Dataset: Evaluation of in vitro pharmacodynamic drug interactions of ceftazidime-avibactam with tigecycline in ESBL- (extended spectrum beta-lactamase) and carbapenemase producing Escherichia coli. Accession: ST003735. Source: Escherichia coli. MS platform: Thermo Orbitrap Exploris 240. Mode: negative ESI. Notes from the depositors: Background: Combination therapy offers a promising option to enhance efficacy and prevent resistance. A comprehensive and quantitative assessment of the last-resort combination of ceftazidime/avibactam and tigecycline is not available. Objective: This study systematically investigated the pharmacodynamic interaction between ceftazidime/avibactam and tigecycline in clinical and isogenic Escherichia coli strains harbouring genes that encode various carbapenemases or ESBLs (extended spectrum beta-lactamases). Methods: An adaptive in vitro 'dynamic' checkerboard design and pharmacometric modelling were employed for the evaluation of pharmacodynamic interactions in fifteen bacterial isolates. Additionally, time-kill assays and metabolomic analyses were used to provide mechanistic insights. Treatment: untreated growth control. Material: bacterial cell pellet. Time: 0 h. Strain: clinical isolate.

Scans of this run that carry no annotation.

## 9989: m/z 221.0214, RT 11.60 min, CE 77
Peak m/z|norm. int.
136.044|100
91.051|35
61.989|28
119.018|15
60.090|8

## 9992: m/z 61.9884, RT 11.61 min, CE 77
Peak m/z|norm. int.
61.988|100
45.994|7

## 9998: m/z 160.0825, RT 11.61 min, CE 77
Peak m/z|norm. int.
160.082|100
98.063|38
143.056|34
40.450|19

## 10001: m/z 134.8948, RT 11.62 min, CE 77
Peak m/z|norm. int.
134.895|100
99.926|11
90.047|4
91.051|2
118.014|1
73.020|1
117.031|1

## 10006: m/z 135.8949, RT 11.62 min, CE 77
Peak m/z|norm. int.
91.051|100
119.017|25
74.024|15
135.895|5
118.033|5
74.016|2

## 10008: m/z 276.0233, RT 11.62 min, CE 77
Peak m/z|norm. int.
168.994|100
171.010|90
197.000|50
140.559|43
55.838|39

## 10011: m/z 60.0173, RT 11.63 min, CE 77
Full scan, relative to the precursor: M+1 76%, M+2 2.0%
Peak m/z|norm. int.
60.017|100
59.014|1

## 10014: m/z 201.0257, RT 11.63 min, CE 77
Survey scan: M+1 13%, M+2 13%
Peak m/z|norm. int.
59.014|100
157.036|5
78.891|4

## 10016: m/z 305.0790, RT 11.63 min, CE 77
Peak m/z|norm. int.
136.044|100
91.051|21
99.925|21
219.827|18
144.906|17
95.922|16
226.964|16
114.878|15
241.134|15

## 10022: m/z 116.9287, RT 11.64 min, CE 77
Peak m/z|norm. int.
116.929|100
99.926|30
73.030|17

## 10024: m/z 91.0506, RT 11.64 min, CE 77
Peak m/z|norm. int.
91.051|100
41.170|6
50.004|6
69.176|6
46.582|5
79.278|5
59.849|5

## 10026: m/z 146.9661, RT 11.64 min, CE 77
Peak m/z|norm. int.
61.988|100
103.060|9
45.994|4
108.991|4

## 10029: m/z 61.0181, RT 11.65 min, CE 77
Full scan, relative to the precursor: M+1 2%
Peak m/z|norm. int.
61.018|100

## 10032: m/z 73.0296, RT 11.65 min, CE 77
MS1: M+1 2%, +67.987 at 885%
Peak m/z|norm. int.
73.030|100
63.046|6

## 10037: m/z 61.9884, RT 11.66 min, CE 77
Peak m/z|norm. int.
61.988|100
45.994|8

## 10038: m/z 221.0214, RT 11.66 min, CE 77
Peak m/z|norm. int.
136.044|100
91.051|32
61.989|32
119.018|12

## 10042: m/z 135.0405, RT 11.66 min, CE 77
Peak m/z|norm. int.
99.926|100
90.047|24
91.051|20
135.041|13

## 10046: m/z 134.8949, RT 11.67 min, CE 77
Peak m/z|norm. int.
134.895|100
99.926|11
90.047|2
91.050|1
118.014|1

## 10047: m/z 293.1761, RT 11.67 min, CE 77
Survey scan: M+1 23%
Peak m/z|norm. int.
221.155|100
236.106|50
220.147|48
59.896|8

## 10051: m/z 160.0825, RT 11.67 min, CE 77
Peak m/z|norm. int.
160.082|100
98.063|64
143.056|47
142.072|21
115.089|20
117.929|20
81.940|19

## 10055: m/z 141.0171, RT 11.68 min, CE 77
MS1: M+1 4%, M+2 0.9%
Peak m/z|norm. int.
59.014|100

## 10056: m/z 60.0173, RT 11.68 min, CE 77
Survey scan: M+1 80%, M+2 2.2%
Peak m/z|norm. int.
60.017|100
59.014|1

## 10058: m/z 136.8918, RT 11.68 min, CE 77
Peak m/z|norm. int.
136.892|100
99.926|10

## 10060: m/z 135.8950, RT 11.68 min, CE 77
Peak m/z|norm. int.
91.051|100
119.017|24
74.024|14
135.895|10
118.033|6
74.016|2
43.002|1
100.926|1

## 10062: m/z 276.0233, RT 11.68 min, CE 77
Peak m/z|norm. int.
168.994|100
171.007|82
185.027|54
121.903|38

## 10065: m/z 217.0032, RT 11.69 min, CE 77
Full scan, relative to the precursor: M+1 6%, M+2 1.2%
Peak m/z|norm. int.
59.014|100
174.993|26
217.004|8
70.708|4
86.820|3
187.565|3

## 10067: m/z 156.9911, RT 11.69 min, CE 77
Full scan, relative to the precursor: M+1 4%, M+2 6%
Peak m/z|norm. int.
59.014|100
65.701|10
102.436|9
44.624|8
106.462|8
117.095|8
71.454|7

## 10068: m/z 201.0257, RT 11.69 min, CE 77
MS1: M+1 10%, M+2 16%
Peak m/z|norm. int.
59.014|100
157.037|5
168.658|4
50.594|4
83.402|4
89.206|4
78.638|4
56.105|3
78.391|3

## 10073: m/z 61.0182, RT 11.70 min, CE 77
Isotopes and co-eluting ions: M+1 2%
Peak m/z|norm. int.
61.018|100

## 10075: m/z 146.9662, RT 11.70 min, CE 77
Peak m/z|norm. int.
61.988|100
45.994|4
129.040|2
146.967|2
43.951|1

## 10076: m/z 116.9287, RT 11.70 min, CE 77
Peak m/z|norm. int.
116.929|100
99.926|33
73.030|15

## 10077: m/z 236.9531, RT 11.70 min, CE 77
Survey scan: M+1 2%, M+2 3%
Peak m/z|norm. int.
116.929|100
99.926|37
100.934|7
180.187|4

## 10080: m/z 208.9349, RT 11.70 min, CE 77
Peak m/z|norm. int.
80.959|100
48.752|96
181.997|90
98.174|83

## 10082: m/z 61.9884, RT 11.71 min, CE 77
Peak m/z|norm. int.
61.988|100
45.994|7

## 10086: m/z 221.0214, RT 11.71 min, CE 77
Peak m/z|norm. int.
136.044|100
91.051|44
61.988|42
119.018|21
195.889|12

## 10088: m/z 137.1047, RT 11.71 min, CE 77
Peak m/z|norm. int.
137.105|100
99.926|54
94.981|14
92.047|13
119.017|13
69.048|12
66.925|12
42.954|11

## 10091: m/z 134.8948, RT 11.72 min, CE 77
Peak m/z|norm. int.
134.895|100
99.926|12
90.047|2
118.014|1
91.051|1

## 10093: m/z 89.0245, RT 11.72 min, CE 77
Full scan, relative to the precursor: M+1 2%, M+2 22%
Peak m/z|norm. int.
89.025|100
43.019|33

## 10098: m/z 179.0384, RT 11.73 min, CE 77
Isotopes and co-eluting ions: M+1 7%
Peak m/z|norm. int.
75.408|100
42.566|90
49.035|89
117.933|85
42.227|85

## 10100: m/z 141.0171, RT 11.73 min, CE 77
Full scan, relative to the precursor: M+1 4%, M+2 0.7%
Peak m/z|norm. int.
59.014|100
141.018|1
